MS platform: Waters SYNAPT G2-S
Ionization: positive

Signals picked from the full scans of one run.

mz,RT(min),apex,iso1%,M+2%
191.144,6.42,7.1e2,-,-
115.055,6.50,2.4e3,-,-
189.091,6.50,2.3e3,-,-
265.179,6.50,1.6e3,-,-
130.050,6.50,1.0e3,-,-
307.152,6.50,6.5e2,-,-
152.062,6.56,2.3e3,-,-
229.158,6.56,2.1e3,-,-
232.996,6.56,1.3e3,-,-
309.167,6.56,1.2e3,-,-
187.112,6.56,8.6e2,-,-
247.169,6.64,2.2e3,-,-
263.163,6.64,1.8e3,-,-
443.187,6.64,1.6e3,-,-
333.205,6.64,1.3e3,-,-
163.112,6.64,1.1e3,-,-
315.194,6.64,1.1e3,-,-
323.183,6.64,9.0e2,-,-
173.096,6.64,7.9e2,-,-
118.087,6.70,1.7e3,-,-
319.151,6.70,1.3e3,-,-
553.260,6.70,1.0e3,-,-
425.180,6.70,9.7e2,-,-
339.177,6.70,8.7e2,-,-
291.157,6.70,7.8e2,-,-
189.164,6.76,2.3e3,-,-
149.133,6.76,2.0e3,-,-
207.174,6.76,1.5e3,-,-
117.070,6.76,7.9e2,-,-
175.112,6.84,2.2e3,-,-
483.218,6.84,2.1e3,-,-
173.133,6.84,2.1e3,-,-
221.154,6.84,1.5e3,-,-
463.193,6.84,1.5e3,-,-
349.198,6.84,1.3e3,-,-
261.184,6.84,1.3e3,-,-
531.255,6.84,1.2e3,-,-
393.224,6.84,1.2e3,-,-
203.106,6.90,2.0e3,-,-
193.122,6.90,1.7e3,-,-
273.185,6.90,1.2e3,-,-
339.268,6.90,1.2e3,-,-
275.200,6.90,9.9e2,-,-
195.138,6.90,9.4e2,-,-
414.269,6.90,9.3e2,-,-
305.173,6.90,6.1e2,-,-
303.195,6.98,1.6e3,-,-
537.266,6.98,1.4e3,-,-
175.149,6.98,1.2e3,-,-
323.181,6.98,1.0e3,-,-
435.199,7.04,2.0e3,-,-
455.225,7.04,1.5e3,-,-
557.348,7.04,1.1e3,-,-
309.205,7.04,6.7e2,-,-
457.241,7.12,6.8e2,-,-
397.309,7.18,6.5e2,-,-
283.170,7.24,2.3e3,-,-
483.254,7.24,1.9e3,-,-
203.179,7.24,1.2e3,-,-
467.224,7.24,1.1e3,-,-
519.254,7.24,1.1e3,-,-
229.196,7.24,1.0e3,-,-
308.207,7.32,8.8e2,-,-
187.127,7.32,7.3e2,-,-
140.991,7.32,6.4e2,-,-
495.252,7.32,4.3e2,-,-
151.923,7.32,3.1e2,-,-
383.166,7.38,1.8e3,-,-
289.178,7.38,5.6e2,-,-
515.221,7.38,4.4e2,-,-
465.208,7.45,1.6e3,-,-
469.238,7.45,6.7e2,-,-
345.204,7.45,4.4e2,-,-
405.171,7.45,3.6e2,-,-
244.264,7.51,2.3e3,-,-
419.204,7.51,1.5e3,-,-
371.162,7.51,4.3e2,-,-
237.148,7.59,2.4e3,-,-
405.225,7.59,1.2e3,-,-
464.282,7.59,5.1e2,-,-
153.068,7.59,4.0e2,-,-
449.250,7.65,1.6e3,-,-
493.275,7.65,1.4e3,24,-
323.182,7.65,1.1e3,-,-
537.304,7.65,7.5e2,-,-
116.972,7.65,4.7e2,-,-
505.278,7.65,3.8e2,-,-
375.217,7.65,3.2e2,-,-
497.271,7.65,3.0e2,-,-
268.264,7.71,1.3e3,-,-
194.118,7.71,9.3e2,-,-
140.995,7.71,4.7e2,-,-
213.111,7.71,3.4e2,-,-
118.066,7.78,6.2e2,-,-
663.334,7.78,4.1e2,-,-
112.967,7.78,4.1e2,-,-
293.173,7.78,3.9e2,-,-
350.254,7.84,2.3e3,36,-
305.173,7.84,5.8e2,-,-
277.178,7.92,3.6e2,-,-
140.962,7.92,2.9e2,-,-
104.954,7.92,2.4e2,-,-
337.198,7.92,1.7e2,-,-
272.295,7.98,2.4e3,-,-
336.250,7.98,7.3e2,-,-
220.112,7.98,5.9e2,-,-
116.963,7.98,3.1e2,-,-
201.110,7.98,3.0e2,-,-
287.101,7.98,2.7e2,-,-
117.960,8.06,1.4e3,-,-
149.096,8.06,8.0e2,-,-
305.210,8.06,4.5e2,-,-
398.238,8.06,3.3e2,-,-
118.967,8.06,2.6e2,-,-
178.122,8.06,2.5e2,-,-
376.260,8.06,2.1e2,-,-
243.120,8.06,2.0e2,-,-
253.141,8.11,2.3e3,-,-
307.188,8.11,1.8e3,-,-
186.185,8.11,7.4e2,-,-
101.965,8.11,5.8e2,-,-
142.985,8.11,4.5e2,-,-
449.199,8.11,3.1e2,-,-
177.128,8.11,3.0e2,-,-
284.815,8.11,2.5e2,-,-
109.077,8.11,1.9e2,-,-
291.192,8.17,3.1e2,-,-
109.970,8.17,2.8e2,-,-
177.114,8.17,2.8e2,-,-
100.014,8.17,2.7e2,-,-
289.126,8.17,2.7e2,-,-
275.162,8.25,4.2e2,-,-
257.137,8.25,3.4e2,-,-
105.954,8.25,3.1e2,-,-
200.863,8.25,2.7e2,-,-
311.128,8.25,2.7e2,-,-
249.184,8.31,9.4e2,-,-
436.342,8.31,7.6e2,-,-
143.981,8.31,5.3e2,-,-
263.238,8.31,5.1e2,-,-
171.100,8.31,4.8e2,-,-
174.127,8.31,4.4e2,-,-
182.962,8.31,4.2e2,-,-
138.103,8.31,2.7e2,-,-
143.959,8.38,8.1e2,-,-
405.172,8.38,3.5e2,-,-
145.955,8.38,3.4e2,-,-
134.069,8.38,3.0e2,-,-
261.132,8.38,2.9e2,-,-
150.103,8.38,2.0e2,-,-
385.178,8.44,1.1e3,-,-
243.884,8.44,8.7e2,-,-
320.253,8.44,7.8e2,-,-
329.209,8.44,6.8e2,-,-
279.232,8.44,3.3e2,-,-
401.151,8.44,3.0e2,-,-
233.078,8.44,2.3e2,-,-
215.889,8.52,5.9e2,-,-
239.089,8.52,5.2e2,-,-
365.232,8.52,4.0e2,-,-
138.980,8.52,4.0e2,-,-
226.952,8.52,3.5e2,-,-
318.240,8.58,1.7e3,-,-
165.991,8.58,9.0e2,-,-
140.996,8.58,5.9e2,-,-
167.987,8.58,4.4e2,-,-
273.168,8.58,4.4e2,-,-
125.108,8.58,4.2e2,-,-
361.147,8.58,4.2e2,-,-
157.084,8.58,2.7e2,-,-
282.221,8.64,7.9e2,-,-
156.042,8.64,4.3e2,-,-
335.219,8.72,1.8e3,-,-
100.511,8.72,1.3e3,-,-
177.113,8.86,2.0e3,-,-
126.960,8.91,1.4e3,-,-
613.341,9.00,1.8e3,-,-
589.018,9.00,8.3e2,-,-
291.230,9.11,1.5e3,-,-
663.456,9.11,1.0e3,-,-
550.431,9.19,2.2e3,-,-
363.250,9.19,2.1e3,-,-
174.090,9.19,4.0e2,-,-
845.502,9.25,1.5e3,-,-
399.213,9.25,1.4e3,-,-
536.324,9.25,1.3e3,-,-
349.235,9.25,8.9e2,-,-
415.187,9.25,7.3e2,-,-
381.260,9.25,3.4e2,-,-
313.214,9.33,1.6e3,-,-
133.064,9.33,1.6e3,-,-
531.381,9.33,1.3e3,-,-
307.225,9.33,8.1e2,-,-
399.273,9.33,7.9e2,-,-
385.179,9.33,6.2e2,-,-
305.246,9.39,1.3e3,-,-
140.069,9.39,5.6e2,-,-
430.389,9.39,4.8e2,-,-
533.220,9.39,4.2e2,-,-
153.067,9.39,4.0e2,-,-
